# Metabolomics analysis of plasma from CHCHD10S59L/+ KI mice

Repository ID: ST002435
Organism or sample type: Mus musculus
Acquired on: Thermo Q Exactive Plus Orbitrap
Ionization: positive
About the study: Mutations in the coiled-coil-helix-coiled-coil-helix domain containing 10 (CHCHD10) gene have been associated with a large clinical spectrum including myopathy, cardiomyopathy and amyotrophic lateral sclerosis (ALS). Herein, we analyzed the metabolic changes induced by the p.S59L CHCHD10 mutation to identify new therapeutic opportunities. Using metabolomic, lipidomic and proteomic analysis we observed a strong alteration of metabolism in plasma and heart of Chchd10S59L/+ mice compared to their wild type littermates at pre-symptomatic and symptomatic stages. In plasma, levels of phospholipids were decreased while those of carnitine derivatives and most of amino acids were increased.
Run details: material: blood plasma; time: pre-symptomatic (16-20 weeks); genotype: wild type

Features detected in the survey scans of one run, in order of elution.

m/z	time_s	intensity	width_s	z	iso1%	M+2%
381.176	82	4.5e5	2	-	-	-
85.029	82	4.1e5	2	-	-	-
465.370	82	1.8e6	2	-	-	-
89.060	82	1.2e6	2	-	-	-
133.086	82	9.9e5	2	-	-	-
425.375	82	9.1e5	2	-	-	-
496.422	82	8.2e5	3	-	-	-
95.050	82	7.6e5	8	-	-	-
145.123	82	6.2e5	2	-	-	-
187.145	82	3.6e5	1	-	-	-
301.119	82	1.4e6	3	-	-	-
191.107	82	1.9e6	3	-	-	-
468.390	82	1.9e6	2	-	-	-
85.066	82	1.8e6	5	-	-	-
453.370	82	1.8e6	2	1	45	-
481.365	82	1.3e6	3	1	45	-
451.354	82	6.6e5	2	-	-	-
113.060	82	4.9e5	2	-	-	-
467.349	82	4.4e5	2	-	-	-
247.100	83	2.0e6	2	-	-	-
546.401	83	1.9e6	2	1	51	-
330.247	83	1.1e6	2	-	-	-
769.061	83	1.0e6	3	-	-	-
731.543	83	8.7e5	3	-	-	-
754.057	83	7.8e5	3	-	-	-
205.053	83	7.7e5	2	-	-	-
463.354	83	7.7e5	5	-	-	-
311.270	83	7.7e5	1	-	-	-
361.140	83	7.6e5	2	-	-	-
340.213	83	7.3e5	6	-	-	-
281.096	83	6.4e5	3	-	-	-
495.344	83	6.2e5	2	-	-	-
558.347	83	6.1e5	3	-	-	-
242.139	83	6.0e5	5	-	-	-
576.426	83	5.6e5	3	3	149	-
435.359	83	5.3e5	3	-	-	-
319.237	83	5.0e5	1	-	-	-
100.113	83	1.3e6	3	-	-	-
327.265	83	1.3e6	3	-	-	-
739.539	83	1.0e6	3	-	-	-
379.297	83	1.0e6	2	-	-	-
80.050	83	9.6e5	3	-	-	-
637.471	83	9.5e5	3	-	-	-
798.083	83	9.0e5	2	-	-	-
396.295	83	8.2e5	2	-	-	-
65.039	83	8.0e5	3	-	-	-
584.474	83	7.4e5	1	-	-	-
352.269	83	7.0e5	3	-	-	-
106.066	83	6.9e5	3	-	-	-
165.103	83	5.1e5	2	-	-	-
59.050	83	4.8e5	1	-	-	-
409.190	83	1.7e6	3	-	-	-
666.492	83	1.5e6	2	2	73	-
516.300	83	1.4e6	2	-	-	-
724.534	83	1.4e6	2	2	83	-
395.328	83	1.3e6	2	-	-	-
322.250	83	1.2e6	2	-	-	-
512.417	83	1.2e6	2	-	-	-
581.099	83	1.1e6	1	3	58	-
171.115	83	9.8e5	3	-	-	-
556.443	83	9.6e5	2	-	-	-
189.113	83	9.1e5	3	-	-	-
157.134	83	8.7e5	1	-	-	-
140.107	83	7.2e5	3	-	-	-
561.751	83	6.6e5	2	-	-	-
285.255	83	5.4e5	2	-	-	-
639.477	83	5.0e5	2	-	-	-
335.270	83	4.9e5	3	-	-	-
590.428	83	1.5e6	2	-	-	-
768.560	83	1.3e6	2	-	-	-
775.568	83	1.2e6	2	2	102	-
753.556	83	1.2e6	2	-	-	-
659.483	83	1.1e6	3	2	64	-
644.476	83	1.1e6	2	-	-	-
356.255	83	1.1e6	2	-	-	-
782.576	83	1.1e6	2	2	58	-
695.513	83	1.0e6	3	2	68	-
601.442	83	1.0e6	2	-	-	-
212.129	83	9.7e5	5	-	-	-
147.056	83	9.6e5	4	-	-	-
132.081	83	8.6e5	3	-	-	-
826.602	83	8.3e5	2	2	51	-
102.092	83	8.2e5	4	-	-	-
540.448	83	8.0e5	2	-	-	-
710.518	83	8.0e5	2	-	-	-
718.027	83	8.0e5	3	-	-	-
385.307	83	7.3e5	2	-	-	-
413.302	83	7.0e5	3	-	-	-
518.297	83	6.9e5	2	-	-	-
762.053	83	6.9e5	2	-	-	-
629.796	83	6.8e5	2	3	88	-
579.428	83	6.8e5	2	-	-	-
245.060	83	6.4e5	2	-	-	-
811.596	83	6.3e5	3	2	154	-
59.037	83	5.9e5	2	-	-	-
625.124	83	5.8e5	2	-	-	-
411.187	83	5.5e5	2	-	-	-
244.119	83	5.5e5	2	-	-	-
235.101	83	5.5e5	3	-	-	-
572.422	83	5.4e5	2	-	-	-
